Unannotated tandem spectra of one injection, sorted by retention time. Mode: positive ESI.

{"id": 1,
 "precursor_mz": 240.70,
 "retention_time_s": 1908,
 "mz_values": [58.0649,79.0527,81.0686,84.0794,84.9585,123.1153,140.1409,148.9605,150.9563,162.9713,163.9836,174.0052,196.0613,218.0303],
 "intensity_values": [999,56,272,81,228,280,80,250,53,95,324,66,200,296]}

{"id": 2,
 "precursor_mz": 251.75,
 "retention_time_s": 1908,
 "mz_values": [119.9157,121.9108,134.9460,153.8914,155.8896,168.9148,170.9141,172.9107,174.0052,174.9078,196.0617,218.0300,220.0267,234.0070],
 "intensity_values": [438,198,577,212,285,275,843,544,376,174,999,978,177,563]}

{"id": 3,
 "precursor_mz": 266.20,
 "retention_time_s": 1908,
 "mz_values": [79.0205,104.9288,117.0192,118.9225,133.9453,134.9395,136.9366,136.9531,138.9491,180.9790,182.9400,195.9444,196.0610,251.9791],
 "intensity_values": [409,274,250,270,336,999,410,568,303,208,201,198,873,369]}

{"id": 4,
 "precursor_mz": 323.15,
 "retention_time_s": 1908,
 "mz_values": [152.9438,163.9831,168.1729,170.9145,172.9107,179.9623,196.0618,214.1771,218.0303,234.0071,249.9784,251.1466,251.9798,253.9748],
 "intensity_values": [143,166,138,170,130,137,999,390,342,454,229,403,814,365]}

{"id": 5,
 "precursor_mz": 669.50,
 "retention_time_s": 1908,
 "mz_values": [196.0617,218.0370,234.0135,251.9798,301.1362,391.1140,402.0977,413.0847,414.0844,415.0820,429.0620,445.0318,447.0318,449.0286],
 "intensity_values": [999,223,263,116,101,97,73,327,78,81,193,71,170,82]}

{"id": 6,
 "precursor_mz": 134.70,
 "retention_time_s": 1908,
 "mz_values": [50.9717,57.9343,58.9876,62.9895,72.9358,73.9746,74.9769,75.9800,81.9893,82.9903,84.9589,85.9624,86.9571,101.9965],
 "intensity_values": [328,194,999,900,128,115,339,145,233,482,105,126,116,118]}

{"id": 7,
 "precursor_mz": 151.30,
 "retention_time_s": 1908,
 "mz_values": [57.9340,59.9300,61.9267,62.9896,72.9366,74.9356,78.0120,119.9154,120.9246,122.9181,124.9172,135.9432,137.9420,139.9395],
 "intensity_values": [999,572,198,390,463,230,117,147,236,166,140,147,148,137]}

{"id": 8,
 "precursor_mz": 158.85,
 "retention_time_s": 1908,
 "mz_values": [56.9644,57.9343,58.0651,59.9283,61.0104,62.0175,62.9893,63.9969,79.0200,102.9121,119.9169,120.9237,135.9462,137.9424],
 "intensity_values": [87,332,119,136,177,100,155,626,999,57,285,184,161,60]}

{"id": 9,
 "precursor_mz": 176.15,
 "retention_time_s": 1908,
 "mz_values": [56.9421,57.9341,58.9874,70.0630,72.9359,79.0200,101.0011,101.9963,120.9223,121.9118,134.9533,134.9613,135.9461,152.0587],
 "intensity_values": [52,143,95,66,53,175,999,130,80,56,131,58,69,91]}

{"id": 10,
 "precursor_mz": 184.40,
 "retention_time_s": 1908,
 "mz_values": [57.9339,79.0206,84.9587,100.9904,102.9129,102.9673,103.9393,104.9281,108.0277,119.0008,130.9506,135.9462,174.0045,175.0080],
 "intensity_values": [148,326,121,116,219,164,78,82,148,163,267,105,999,144]}

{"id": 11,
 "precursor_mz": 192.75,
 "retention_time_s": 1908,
 "mz_values": [56.0494,70.0644,72.9371,79.0203,100.0748,100.9127,114.0896,118.9235,119.9162,152.0355,174.0041,175.0041,176.0004,189.9805],
 "intensity_values": [115,204,76,89,999,64,262,111,101,158,88,87,114,255]}

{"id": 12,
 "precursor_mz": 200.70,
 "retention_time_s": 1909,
 "mz_values": [57.9339,59.9295,79.0199,100.0734,100.9892,105.9000,119.9158,120.9234,122.9185,135.9461,137.9412,163.9523,197.0656,198.0588],
 "intensity_values": [621,226,239,317,232,221,428,632,221,999,434,420,316,228]}

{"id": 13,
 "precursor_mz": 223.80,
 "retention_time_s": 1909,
 "mz_values": [79.0206,87.9818,100.9873,103.0047,104.0060,105.0017,128.9433,146.9942,147.9949,148.9900,152.0570,196.0629,209.0582],
 "intensity_values": [86,79,67,999,139,140,41,568,93,116,47,49,68]}

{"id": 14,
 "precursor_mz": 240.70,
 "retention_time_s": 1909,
 "mz_values": [58.0649,81.0689,84.0791,84.9588,123.1146,140.1402,148.9608,150.9597,162.9703,163.9830,174.0035,196.0612,217.0490,218.0299],
 "intensity_values": [999,274,70,207,253,72,266,60,106,288,57,167,71,262]}

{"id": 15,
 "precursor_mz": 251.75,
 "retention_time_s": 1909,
 "mz_values": [119.9157,120.9221,134.9398,134.9530,153.8919,155.8900,168.9134,170.9139,172.9098,174.0052,196.0611,218.0303,219.0327,234.0072],
 "intensity_values": [470,215,351,272,267,314,308,937,602,377,829,999,211,618]}

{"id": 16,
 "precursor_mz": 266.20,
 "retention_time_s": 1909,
 "mz_values": [79.0203,104.9287,117.0197,118.9232,133.9460,134.9388,136.9350,136.9527,138.9490,180.9817,182.9408,196.0606,218.0286,251.9793],
 "intensity_values": [340,234,225,249,306,999,380,599,250,199,183,737,210,318]}

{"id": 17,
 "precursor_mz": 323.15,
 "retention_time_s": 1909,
 "mz_values": [152.9434,162.9710,163.9846,170.9139,179.9610,196.0610,214.1766,218.0304,234.0072,249.9789,251.1472,251.9796,253.9754,279.0846],
 "intensity_values": [137,120,148,174,153,999,370,295,426,213,186,793,343,126]}

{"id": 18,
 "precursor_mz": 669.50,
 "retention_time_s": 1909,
 "mz_values": [196.0618,218.0369,234.0132,251.9797,301.1354,317.1229,391.1143,402.0979,413.0852,414.0853,415.0814,429.0612,447.0323,449.0282],
 "intensity_values": [999,225,254,110,124,74,95,78,328,80,80,195,173,81]}

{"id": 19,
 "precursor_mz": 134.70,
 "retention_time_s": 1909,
 "mz_values": [50.9718,57.9342,58.9876,62.9895,72.9367,74.9778,75.9798,78.0128,81.9896,82.9910,84.9580,85.9612,101.9962,104.9665],
 "intensity_values": [342,179,999,860,168,380,96,129,228,539,103,91,102,86]}

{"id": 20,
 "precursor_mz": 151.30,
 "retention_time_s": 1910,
 "mz_values": [55.9341,57.9339,59.9292,61.9274,62.9897,72.9362,74.9363,78.0119,119.9146,120.9225,122.9167,135.9458,137.9442,139.9389],
 "intensity_values": [125,999,534,180,447,566,199,132,161,229,152,129,145,124]}

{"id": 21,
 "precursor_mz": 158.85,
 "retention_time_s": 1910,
 "mz_values": [56.9637,57.9339,58.0650,59.9290,61.0096,62.0164,62.9897,63.9973,79.0207,100.0733,119.9153,120.9225,135.9451,137.9413],
 "intensity_values": [62,281,93,93,128,54,126,438,999,72,245,143,134,49]}

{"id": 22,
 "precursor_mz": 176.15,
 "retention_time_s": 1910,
 "mz_values": [56.9423,57.9338,58.9868,70.0645,70.9795,79.0204,101.0019,101.9964,117.0179,120.9228,134.9536,135.9465,152.0596,153.0640],
 "intensity_values": [56,172,54,52,61,220,999,84,56,94,204,93,610,178]}

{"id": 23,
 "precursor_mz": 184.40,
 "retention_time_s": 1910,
 "mz_values": [57.9336,79.0208,100.9899,102.9126,102.9684,104.9269,108.0279,118.9992,130.9510,134.9373,135.9453,152.0597,174.0033,175.0050],
 "intensity_values": [162,300,86,183,123,155,137,176,194,88,110,195,999,95]}

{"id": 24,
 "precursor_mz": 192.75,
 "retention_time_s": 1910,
 "mz_values": [56.0492,70.0642,72.9366,79.0203,100.0750,100.9123,114.0898,118.9224,119.9175,152.0356,174.0029,175.0043,176.0016,189.9821],
 "intensity_values": [142,261,105,110,999,96,313,171,127,136,108,119,139,337]}

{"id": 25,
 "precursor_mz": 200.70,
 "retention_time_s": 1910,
 "mz_values": [57.9338,59.9295,79.0200,100.0747,100.9899,105.8992,119.9155,120.9226,122.9186,135.9469,137.9411,163.9517,197.0638,198.0545],
 "intensity_values": [655,331,320,428,302,212,546,657,240,999,500,536,546,354]}

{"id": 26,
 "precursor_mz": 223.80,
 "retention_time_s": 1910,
 "mz_values": [79.0203,87.9810,100.9890,103.0052,104.0045,105.0018,130.9591,134.9444,146.9943,147.9941,148.9901,152.0601,153.0668,209.0568],
 "intensity_values": [94,76,71,999,130,140,46,87,579,92,95,187,55,287]}

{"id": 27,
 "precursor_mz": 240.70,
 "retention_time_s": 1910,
 "mz_values": [58.0650,79.0196,81.0689,84.0795,84.9586,123.1145,140.1409,148.9605,162.9714,163.9834,196.0611,209.0568,217.0509,218.0315],
 "intensity_values": [999,56,262,80,166,239,62,235,79,274,144,141,67,246]}

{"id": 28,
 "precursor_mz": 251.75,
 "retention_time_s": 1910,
 "mz_values": [100.0745,119.9159,121.9113,134.9397,155.8910,157.8873,170.9147,172.9107,174.0051,196.0605,209.0557,218.0305,219.0302,234.0067],
 "intensity_values": [173,501,205,452,277,175,892,612,381,999,263,966,227,594]}

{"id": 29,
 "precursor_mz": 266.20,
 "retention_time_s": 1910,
 "mz_values": [79.0203,104.9283,117.0199,118.9227,133.9458,134.9389,136.9355,136.9510,138.9493,182.9397,196.0617,209.0561,218.0302,251.9792],
 "intensity_values": [433,244,257,302,416,999,428,636,280,204,794,605,323,356]}

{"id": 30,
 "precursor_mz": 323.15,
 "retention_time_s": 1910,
 "mz_values": [98.9831,152.9437,163.9836,170.9143,179.9615,196.0615,209.0559,214.1771,217.0503,218.0308,234.0072,249.9787,251.9796,253.9759],
 "intensity_values": [267,140,185,187,125,999,290,181,127,357,451,191,742,333]}

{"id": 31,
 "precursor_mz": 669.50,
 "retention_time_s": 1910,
 "mz_values": [196.0620,218.0370,234.0132,251.9806,301.1363,391.1143,402.0989,413.0851,414.0859,415.0815,429.0623,445.0319,447.0319,449.0290],
 "intensity_values": [999,215,236,111,130,85,73,334,83,80,198,79,173,82]}

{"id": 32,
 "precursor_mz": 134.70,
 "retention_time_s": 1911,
 "mz_values": [50.9720,57.9346,58.9878,62.9895,72.9361,73.9747,74.9777,75.9793,78.0117,81.9893,82.9911,84.9577,101.9958,102.9683],
 "intensity_values": [374,173,999,924,162,114,365,127,113,240,538,115,107,103]}

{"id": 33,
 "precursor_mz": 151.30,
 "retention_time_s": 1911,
 "mz_values": [55.9335,57.9343,59.9297,61.0090,61.9266,62.9887,72.9361,74.9359,119.9139,120.9212,122.9166,135.9458,137.9402,139.9374],
 "intensity_values": [128,999,455,106,211,337,519,168,161,164,108,161,137,109]}

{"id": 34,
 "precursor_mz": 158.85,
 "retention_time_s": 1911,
 "mz_values": [56.9640,57.9345,58.0642,59.9293,61.0096,62.0190,62.9890,63.9973,79.0208,100.0736,102.9127,119.9169,120.9235,135.9465],
 "intensity_values": [58,302,84,123,163,75,156,563,999,56,53,209,180,159]}

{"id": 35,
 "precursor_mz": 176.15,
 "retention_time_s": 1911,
 "mz_values": [57.9343,58.9891,70.0638,79.0200,101.0018,101.9987,103.0027,119.9150,120.9236,134.9548,135.9472,151.0504,152.0592,153.0669],
 "intensity_values": [264,87,126,294,999,82,103,88,108,258,84,125,794,309]}

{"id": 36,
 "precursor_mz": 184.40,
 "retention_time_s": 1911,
 "mz_values": [57.9336,79.0200,102.9135,102.9678,104.9085,104.9294,108.0284,119.0006,130.9505,135.9474,152.0599,153.0661,174.0043,175.0066],
 "intensity_values": [172,329,180,123,97,110,150,192,227,119,307,88,999,152]}

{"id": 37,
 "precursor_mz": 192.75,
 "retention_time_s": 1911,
 "mz_values": [56.0488,70.0645,72.9367,79.0199,100.0746,114.0896,118.9225,119.9174,152.0329,152.0606,174.0041,175.0048,176.0022,189.9802],
 "intensity_values": [120,210,63,91,999,276,118,96,87,118,83,73,91,199]}

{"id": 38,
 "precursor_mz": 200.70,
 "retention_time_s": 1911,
 "mz_values": [57.9343,59.9297,79.0207,100.0751,100.9894,101.0782,119.9160,120.9242,122.9188,135.9469,137.9418,163.9521,197.0644,198.0588],
 "intensity_values": [580,180,270,433,232,180,402,513,230,999,309,413,361,237]}

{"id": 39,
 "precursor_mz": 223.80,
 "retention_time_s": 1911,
 "mz_values": [79.0209,87.9808,100.9879,103.0047,104.0048,105.0018,134.9422,146.9946,147.9950,148.9905,152.0597,153.0653,196.0605,209.0566],
 "intensity_values": [140,72,74,999,175,155,81,611,91,98,167,79,47,315]}

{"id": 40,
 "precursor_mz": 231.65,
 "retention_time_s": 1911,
 "mz_values": [79.0200,100.9891,117.0168,125.0028,134.9384,136.9324,145.0106,152.0597,152.9434,153.0659,209.0560,210.0610,218.0293,223.0256],
 "intensity_values": [441,195,367,202,230,162,571,712,306,424,999,208,188,483]}

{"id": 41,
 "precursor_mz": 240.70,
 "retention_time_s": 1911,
 "mz_values": [58.0651,81.0689,84.0789,84.9588,123.1144,140.1416,148.9608,152.0599,162.9705,163.9834,196.0608,209.0559,217.0496,218.0299],
 "intensity_values": [999,256,79,204,260,55,233,54,100,296,143,187,73,227]}

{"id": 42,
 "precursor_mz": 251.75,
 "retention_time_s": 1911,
 "mz_values": [79.0198,119.9149,120.9223,134.9434,153.8903,155.8913,168.9136,170.9145,172.9107,174.0044,196.0611,209.0562,218.0303,234.0077],
 "intensity_values": [177,433,213,618,269,342,328,999,649,326,803,227,714,607]}

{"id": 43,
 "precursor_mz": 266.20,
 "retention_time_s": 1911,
 "mz_values": [79.0210,104.9289,117.0202,118.9230,133.9465,134.9390,136.9357,136.9513,138.9487,182.9417,196.0609,209.0560,218.0298,251.9763],
 "intensity_values": [486,285,296,359,286,999,453,586,232,196,824,602,271,352]}

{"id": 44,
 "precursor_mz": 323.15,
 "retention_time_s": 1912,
 "mz_values": [98.9832,152.9423,163.9836,170.9151,172.9100,179.9626,196.0611,209.0566,217.0510,218.0314,234.0071,249.9790,251.9797,253.9755],
 "intensity_values": [328,149,171,201,131,172,999,283,117,386,485,201,815,350]}

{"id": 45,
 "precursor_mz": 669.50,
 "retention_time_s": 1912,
 "mz_values": [196.0618,218.0374,234.0130,251.9802,301.1366,391.1142,402.0996,413.0846,414.0844,415.0833,429.0619,445.0307,447.0330,449.0287],
 "intensity_values": [999,210,234,114,152,87,71,315,79,74,180,72,169,74]}

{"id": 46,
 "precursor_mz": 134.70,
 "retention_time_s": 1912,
 "mz_values": [50.9720,57.9341,58.9875,62.9895,72.9368,73.9741,74.9777,75.9799,78.0120,81.9894,82.9910,84.9578,85.9608,101.9968],
 "intensity_values": [338,161,999,824,116,109,324,131,100,227,560,116,113,109]}

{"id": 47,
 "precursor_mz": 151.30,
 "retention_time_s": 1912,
 "mz_values": [57.9340,59.9296,61.0101,61.9272,62.9894,72.9361,74.9359,78.0122,119.9153,120.9243,122.9175,135.9454,137.9401,139.9376],
 "intensity_values": [999,523,108,191,433,335,218,112,146,206,109,178,197,134]}

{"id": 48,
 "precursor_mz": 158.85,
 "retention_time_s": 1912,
 "mz_values": [56.9637,57.9344,58.0646,59.9298,61.0105,62.0181,62.9886,63.9969,79.0203,81.0157,100.0752,119.9157,120.9237,135.9460],
 "intensity_values": [61,212,108,101,161,80,128,568,999,42,43,216,175,127]}

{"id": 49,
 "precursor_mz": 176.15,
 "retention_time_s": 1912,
 "mz_values": [57.9337,58.9875,70.0631,79.0193,101.0021,101.9962,103.0040,117.0183,120.9224,134.9528,135.9465,151.0511,152.0589,153.0675],
 "intensity_values": [181,102,85,205,999,160,64,76,88,192,101,78,319,166]}

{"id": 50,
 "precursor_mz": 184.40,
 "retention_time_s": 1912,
 "mz_values": [57.9344,79.0208,102.9116,102.9695,104.9283,108.0278,118.9988,130.9508,134.9378,135.9458,137.9408,152.0579,174.0043,175.0051],
 "intensity_values": [86,222,165,146,87,81,124,148,69,98,72,115,999,110]}

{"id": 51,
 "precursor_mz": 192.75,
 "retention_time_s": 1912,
 "mz_values": [56.0497,70.0642,72.9360,79.0195,100.0746,108.0093,114.0909,118.9229,119.9175,152.0364,174.0038,175.0052,176.0012,189.9823],
 "intensity_values": [104,183,72,91,999,61,252,84,108,133,101,99,97,258]}

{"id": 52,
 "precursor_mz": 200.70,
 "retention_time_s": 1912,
 "mz_values": [57.9339,59.9293,79.0207,100.0745,100.9892,105.8998,119.9158,120.9225,122.9190,135.9469,137.9417,163.9527,197.0629,198.0576],
 "intensity_values": [619,229,270,355,262,241,422,657,241,999,436,457,392,291]}

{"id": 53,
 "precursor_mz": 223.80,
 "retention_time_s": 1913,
 "mz_values": [79.0204,87.9808,100.9894,103.0052,104.0056,105.0014,128.9451,130.9600,134.9450,146.9946,147.9950,148.9890,152.0609,209.0575],
 "intensity_values": [121,73,83,999,125,193,62,54,55,719,101,105,69,147]}

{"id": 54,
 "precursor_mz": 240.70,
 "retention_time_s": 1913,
 "mz_values": [58.0649,79.0528,81.0691,84.0789,84.9585,123.1154,140.1408,148.9606,162.9716,163.9837,196.0608,209.0568,217.0518,218.0302],
 "intensity_values": [999,63,325,78,189,275,67,240,94,290,167,81,80,261]}

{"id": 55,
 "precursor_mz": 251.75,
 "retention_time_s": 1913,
 "mz_values": [119.9152,134.9389,134.9527,153.8912,155.8906,168.9132,170.9143,172.9120,174.0047,174.9086,180.9527,196.0617,218.0300,234.0084],
 "intensity_values": [446,271,358,249,328,378,999,662,366,194,192,831,875,545]}

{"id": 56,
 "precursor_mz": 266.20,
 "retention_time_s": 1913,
 "mz_values": [79.0204,102.9134,104.9281,117.0200,118.9226,133.9464,134.9386,136.9367,136.9522,138.9498,180.9803,196.0600,209.0560,251.9797],
 "intensity_values": [438,159,231,248,315,326,999,511,462,224,224,771,211,286]}

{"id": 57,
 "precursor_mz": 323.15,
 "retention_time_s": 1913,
 "mz_values": [98.9827,162.9713,163.9841,170.9147,172.9103,179.9609,196.0615,209.0565,218.0311,234.0072,249.9778,251.9798,253.9758,279.0852],
 "intensity_values": [371,131,138,213,133,148,999,132,369,487,232,891,403,154]}

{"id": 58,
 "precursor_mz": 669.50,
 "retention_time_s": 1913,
 "mz_values": [196.0620,218.0368,234.0133,251.9798,301.1363,391.1146,402.0986,413.0853,414.0871,415.0834,429.0615,445.0316,447.0316,449.0282],
 "intensity_values": [999,204,235,112,166,80,67,302,80,78,179,68,171,79]}

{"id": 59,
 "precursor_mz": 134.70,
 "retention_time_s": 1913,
 "mz_values": [50.9722,57.9342,58.9876,62.9896,72.9364,73.9734,74.9770,75.9793,78.0127,81.9899,82.9910,84.9580,86.9564,101.9970],
 "intensity_values": [329,196,999,924,155,100,335,144,119,244,609,108,107,126]}

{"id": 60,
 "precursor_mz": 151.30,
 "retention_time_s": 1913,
 "mz_values": [55.9340,57.9343,59.9297,61.0109,61.9273,62.9891,72.9366,74.9359,78.0123,119.9146,120.9219,135.9474,137.9415,139.9381],
 "intensity_values": [133,999,531,143,216,443,686,232,128,188,261,158,135,154]}

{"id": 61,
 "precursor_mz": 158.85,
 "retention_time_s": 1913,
 "mz_values": [56.9635,57.9342,58.0640,59.9294,61.0092,62.0181,62.9898,63.9975,79.0207,100.0735,119.9170,120.9231,135.9465,137.9426],
 "intensity_values": [57,279,74,158,146,72,160,602,999,60,260,176,137,49]}

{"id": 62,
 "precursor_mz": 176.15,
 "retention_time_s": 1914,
 "mz_values": [55.9333,57.9341,58.9875,61.0118,70.0648,79.0199,92.0241,101.0021,101.9983,102.9403,117.0199,120.9241,134.9535,135.9472],
 "intensity_values": [52,168,62,53,63,191,50,999,85,67,59,69,184,87]}

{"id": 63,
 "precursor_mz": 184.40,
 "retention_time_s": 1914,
 "mz_values": [57.9343,62.9894,79.0197,100.9901,102.9131,102.9678,104.9280,108.0275,119.0016,130.9516,135.9451,174.0053,175.0040,181.9514],
 "intensity_values": [133,84,304,90,161,121,97,145,157,243,117,999,123,82]}

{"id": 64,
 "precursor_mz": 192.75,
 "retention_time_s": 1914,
 "mz_values": [56.0496,61.0095,70.0645,72.9362,79.0199,100.0745,114.0901,118.9221,119.9172,152.0364,174.0045,175.0071,176.0023,189.9810],
 "intensity_values": [118,65,221,76,117,999,268,116,100,136,102,126,110,248]}

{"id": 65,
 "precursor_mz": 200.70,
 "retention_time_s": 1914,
 "mz_values": [57.9343,59.9295,79.0202,100.0738,119.9147,120.9230,121.9115,122.9178,135.9472,137.9415,163.9525,165.9451,197.0660,198.0557],
 "intensity_values": [601,205,294,307,394,458,183,199,999,428,412,227,370,271]}

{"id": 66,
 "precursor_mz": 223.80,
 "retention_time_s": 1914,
 "mz_values": [79.0206,87.9820,100.9884,103.0050,104.0056,105.0008,128.9436,130.9588,145.0115,146.9951,147.9960,148.9903,196.0614],
 "intensity_values": [92,93,88,999,158,190,54,56,45,645,91,90,67]}

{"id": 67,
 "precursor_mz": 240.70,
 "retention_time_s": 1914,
 "mz_values": [58.0653,79.0202,81.0696,84.0794,84.9590,123.1151,140.1411,148.9610,150.9565,162.9717,163.9837,196.0622,217.0521,218.0305],
 "intensity_values": [999,55,262,77,200,268,60,247,56,106,311,146,85,264]}

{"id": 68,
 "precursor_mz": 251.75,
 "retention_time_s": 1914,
 "mz_values": [79.0203,100.0756,119.9151,120.9230,134.9467,153.8911,155.8909,168.9161,170.9147,172.9114,174.0057,196.0617,218.0299,234.0076],
 "intensity_values": [202,205,412,182,682,276,329,326,999,698,397,981,914,639]}

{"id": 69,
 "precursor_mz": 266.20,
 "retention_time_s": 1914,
 "mz_values": [79.0205,102.9132,104.9287,117.0202,118.9234,133.9465,134.9388,136.9352,136.9511,138.9498,182.9417,196.0616,249.9753,251.9796],
 "intensity_values": [403,158,239,217,283,293,999,338,571,241,171,692,135,308]}

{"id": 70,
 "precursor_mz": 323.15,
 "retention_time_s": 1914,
 "mz_values": [98.9829,152.9445,162.9721,163.9845,170.9149,172.9109,179.9628,196.0614,218.0298,234.0069,249.9761,251.9796,253.9749,279.0857],
 "intensity_values": [330,167,136,162,190,143,141,999,371,539,250,898,381,154]}

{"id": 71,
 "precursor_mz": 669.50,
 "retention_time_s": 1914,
 "mz_values": [196.0617,218.0369,234.0136,251.9799,301.1365,391.1151,402.0981,413.0846,414.0865,415.0807,429.0613,445.0316,447.0323,449.0288],
 "intensity_values": [999,218,249,114,140,90,76,324,81,82,196,74,180,86]}

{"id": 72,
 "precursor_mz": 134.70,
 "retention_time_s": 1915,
 "mz_values": [50.9722,57.9343,58.9876,62.9896,72.9368,73.9734,74.9781,75.9792,78.0123,81.9894,82.9902,84.9572,85.9632,101.9956],
 "intensity_values": [372,197,999,962,167,109,399,135,127,267,616,135,118,118]}

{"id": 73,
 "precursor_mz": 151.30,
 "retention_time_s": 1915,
 "mz_values": [55.9330,57.9341,59.9293,61.9268,62.9892,72.9362,74.9359,78.0130,119.9145,120.9239,122.9182,135.9467,137.9427,139.9386],
 "intensity_values": [124,999,479,163,304,489,215,120,127,232,158,127,179,120]}

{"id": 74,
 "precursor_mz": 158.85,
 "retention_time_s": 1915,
 "mz_values": [56.9644,57.9338,58.0641,59.9290,61.0097,62.0178,62.9884,63.9972,79.0205,100.0739,102.9119,119.9158,120.9232,135.9472],
 "intensity_values": [74,307,76,130,155,75,137,560,999,73,83,277,182,172]}

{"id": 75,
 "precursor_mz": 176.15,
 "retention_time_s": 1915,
 "mz_values": [56.9417,57.9335,58.9875,70.0638,72.9367,79.0195,101.0010,101.9977,102.9294,117.0184,120.9221,132.9356,134.9529,135.9464],
 "intensity_values": [60,175,103,64,55,264,999,89,61,76,89,48,224,86]}

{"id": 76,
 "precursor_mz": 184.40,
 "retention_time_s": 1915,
 "mz_values": [57.9339,59.9300,79.0198,84.9593,102.9129,102.9677,103.9401,104.9278,108.0274,118.9996,130.9512,135.9469,174.0047,175.0056],
 "intensity_values": [113,84,243,104,218,156,86,142,127,145,256,103,999,122]}

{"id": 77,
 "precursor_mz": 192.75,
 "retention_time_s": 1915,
 "mz_values": [56.0494,70.0645,72.9365,79.0201,100.0750,100.9130,114.0901,118.9225,119.9171,152.0351,174.0044,175.0045,176.0022,189.9825],
 "intensity_values": [113,225,74,102,999,61,273,111,89,126,82,88,138,265]}

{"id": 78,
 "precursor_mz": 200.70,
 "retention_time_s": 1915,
 "mz_values": [57.9340,59.9289,79.0198,100.0737,100.9885,119.9150,120.9229,122.9174,135.9464,137.9429,163.9522,165.9478,197.0627,198.0579],
 "intensity_values": [596,256,210,340,176,352,576,274,999,321,397,191,284,250]}

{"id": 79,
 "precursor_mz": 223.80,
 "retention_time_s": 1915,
 "mz_values": [79.0199,87.9821,100.9889,103.0051,104.0057,105.0023,128.9436,130.9590,134.9543,142.9908,146.9942,147.9952,148.9908,196.0604],
 "intensity_values": [104,89,74,999,147,165,52,59,45,70,679,85,121,46]}

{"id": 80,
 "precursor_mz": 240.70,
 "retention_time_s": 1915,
 "mz_values": [58.0654,79.0212,81.0686,84.0802,84.9591,95.0851,123.1152,140.1430,148.9610,162.9704,163.9845,196.0614,217.0513,218.0299],
 "intensity_values": [999,63,259,70,174,58,268,76,208,87,241,197,85,274]}

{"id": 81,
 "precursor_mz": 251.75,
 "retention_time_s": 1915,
 "mz_values": [79.0205,100.0744,119.9167,120.9230,134.9403,155.8898,170.9148,172.9106,174.0047,174.9067,196.0615,218.0313,219.0308,234.0067],
 "intensity_values": [175,205,354,179,495,235,900,625,370,170,999,904,202,631]}

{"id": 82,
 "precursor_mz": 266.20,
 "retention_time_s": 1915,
 "mz_values": [79.0203,104.9292,117.0197,118.9218,133.9466,134.9386,136.9360,136.9518,138.9492,180.9802,196.0616,196.9746,249.9788,251.9781],
 "intensity_values": [361,246,321,282,318,999,382,525,247,372,849,213,184,352]}

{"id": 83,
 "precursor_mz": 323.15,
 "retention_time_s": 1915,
 "mz_values": [98.9832,152.9443,163.9830,170.9146,172.9115,179.9631,196.0620,218.0311,234.0081,249.9781,251.1465,251.9804,253.9743,279.0857],
 "intensity_values": [341,160,146,200,146,138,999,357,459,248,134,908,365,152]}

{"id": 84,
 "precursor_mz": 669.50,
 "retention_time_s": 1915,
 "mz_values": [196.0623,218.0374,234.0142,251.9801,301.1367,391.1150,402.0991,413.0854,414.0863,415.0817,429.0620,445.0287,447.0325,449.0291],
 "intensity_values": [999,215,259,115,94,91,74,360,87,86,206,71,201,94]}

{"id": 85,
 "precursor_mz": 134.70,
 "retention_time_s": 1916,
 "mz_values": [50.9724,57.9341,58.9876,62.9897,72.9372,73.9741,74.9772,75.9794,78.0123,81.9898,82.9913,84.9578,101.9967,102.9691],
 "intensity_values": [324,157,999,825,164,91,349,115,105,210,537,99,98,100]}

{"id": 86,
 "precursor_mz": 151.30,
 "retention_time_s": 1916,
 "mz_values": [55.9331,57.9345,59.9297,61.0098,61.9265,62.9892,72.9366,74.9360,119.9154,120.9230,122.9188,135.9443,137.9408,139.9386],
 "intensity_values": [108,999,543,102,213,343,608,253,122,302,109,140,106,136]}

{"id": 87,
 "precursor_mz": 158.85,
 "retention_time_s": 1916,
 "mz_values": [56.9639,57.9338,58.0648,59.9294,61.0103,61.9267,62.0178,62.9882,63.9971,79.0201,100.0748,119.9159,120.9224,135.9452],
 "intensity_values": [106,356,154,175,227,57,78,175,672,999,70,287,250,190]}

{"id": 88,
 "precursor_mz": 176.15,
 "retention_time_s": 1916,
 "mz_values": [56.9418,57.9338,58.9865,70.0646,72.9361,79.0197,92.0225,101.0016,101.9983,102.9269,119.9160,120.9218,134.9532,135.9467],
 "intensity_values": [51,159,68,57,64,172,47,999,87,58,56,102,173,106]}

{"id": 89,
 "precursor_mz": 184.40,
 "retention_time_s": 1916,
 "mz_values": [57.9343,79.0198,84.9585,100.9889,102.9120,102.9685,103.9401,104.9287,108.0293,119.0014,130.9508,174.0052,175.0059,181.9523],
 "intensity_values": [134,314,108,107,178,133,94,152,145,174,249,999,146,95]}

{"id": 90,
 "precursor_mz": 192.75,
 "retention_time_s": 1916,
 "mz_values": [56.0490,61.0098,70.0653,72.9360,79.0200,100.0745,114.0897,118.9233,119.9163,152.0351,174.0057,175.0053,176.0028,189.9814],
 "intensity_values": [111,68,229,75,104,999,297,113,96,133,116,72,106,275]}

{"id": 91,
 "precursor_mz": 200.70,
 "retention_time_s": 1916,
 "mz_values": [57.9339,59.9291,79.0198,100.0741,100.9900,119.9155,120.9233,121.9109,122.9191,135.9465,137.9413,163.9534,197.0627,198.0584],
 "intensity_values": [536,222,231,296,193,438,528,185,277,999,414,410,431,282]}

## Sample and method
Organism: Brachypodium distachyon
Mass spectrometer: TripleTOF 6600
Study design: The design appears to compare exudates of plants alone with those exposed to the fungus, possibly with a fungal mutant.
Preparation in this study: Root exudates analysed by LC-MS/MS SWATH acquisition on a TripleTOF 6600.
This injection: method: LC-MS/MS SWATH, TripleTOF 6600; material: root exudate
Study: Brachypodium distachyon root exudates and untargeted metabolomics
